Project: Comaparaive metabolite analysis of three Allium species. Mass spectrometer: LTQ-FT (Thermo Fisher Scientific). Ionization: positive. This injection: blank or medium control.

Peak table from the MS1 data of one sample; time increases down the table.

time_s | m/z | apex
9 | 540.605 | 5.2e4
9 | 829.374 | 3.2e4
9 | 626.346 | 3.0e4
9 | 810.978 | 2.6e4
9 | 1081.559 | 2.3e4
9 | 378.029 | 1.2e4
9 | 811.019 | 1.2e4
11 | 312.001 | 1.4e4
11 | 1335.879 | 9.0e3
13 | 1103.673 | 9.7e3
15 | 380.033 | 6.2e4
15 | 553.933 | 4.1e4
15 | 834.914 | 3.7e4
15 | 810.479 | 2.8e4
15 | 1115.023 | 2.7e4
15 | 562.840 | 2.1e4
15 | 269.813 | 2.0e4
15 | 810.283 | 2.0e4
15 | 829.876 | 1.9e4
15 | 808.409 | 1.7e4
15 | 810.513 | 1.7e4
15 | 215.849 | 1.6e4
15 | 821.912 | 1.5e4
15 | 376.033 | 1.3e4
15 | 570.317 | 1.2e4
15 | 812.379 | 9.6e3
16 | 811.389 | 6.2e4
16 | 415.199 | 4.4e4
16 | 415.450 | 3.0e4
16 | 534.938 | 2.6e4
16 | 548.271 | 1.9e4
16 | 611.300 | 1.8e4
16 | 818.900 | 1.2e4
16 | 811.959 | 9.2e3
19 | 265.953 | 6.0e4
19 | 1139.621 | 1.2e4
26 | 235.183 | 3.6e4
26 | 830.379 | 1.1e4
29 | 626.281 | 9.6e3
32 | 236.184 | 5.9e4
33 | 310.001 | 6.3e4
33 | 415.198 | 2.7e4
33 | 415.450 | 2.3e4
33 | 553.254 | 1.6e4
33 | 1141.664 | 1.5e4
33 | 359.753 | 1.3e4
33 | 808.410 | 1.1e4
35 | 307.997 | 5.9e4
35 | 540.606 | 1.9e4
35 | 626.347 | 1.8e4
35 | 378.040 | 1.1e4
35 | 1147.089 | 1.0e4
35 | 541.275 | 1.0e4
35 | 553.606 | 9.1e3
36 | 984.317 | 1.4e4
36 | 811.890 | 1.1e4
40 | 986.313 | 9.3e3
42 | 308.007 | 1.6e4
50 | 609.230 | 1.4e4
50 | 611.272 | 1.2e4
52 | 811.876 | 3.1e4
52 | 1495.681 | 3.0e4
52 | 986.312 | 2.2e4
52 | 359.748 | 1.8e4
52 | 811.016 | 1.4e4
52 | 311.005 | 1.3e4
55 | 1362.280 | 1.5e4
58 | 810.502 | 1.5e4
58 | 539.618 | 1.3e4
59 | 1360.776 | 2.4e4
59 | 822.410 | 1.1e4
61 | 844.462 | 1.3e4
63 | 415.450 | 4.8e4
63 | 811.893 | 4.2e4
63 | 819.420 | 4.2e4
63 | 553.254 | 3.9e4
63 | 821.403 | 3.7e4
63 | 540.605 | 3.6e4
63 | 534.939 | 3.4e4
63 | 834.412 | 3.4e4
63 | 626.347 | 3.2e4
63 | 548.272 | 2.7e4
63 | 570.316 | 2.1e4
63 | 1254.541 | 2.0e4
63 | 808.411 | 2.0e4
63 | 608.269 | 1.5e4
63 | 1114.522 | 1.4e4
63 | 1220.569 | 1.4e4
63 | 1103.672 | 1.2e4
72 | 265.954 | 6.5e4
72 | 311.991 | 2.4e4
73 | 307.988 | 9.3e3
79 | 1119.731 | 1.4e4
80 | 313.992 | 3.9e4
80 | 1101.667 | 3.1e4
80 | 540.605 | 2.8e4
80 | 829.374 | 1.9e4
80 | 810.294 | 1.7e4
80 | 609.220 | 1.5e4
80 | 553.589 | 1.4e4
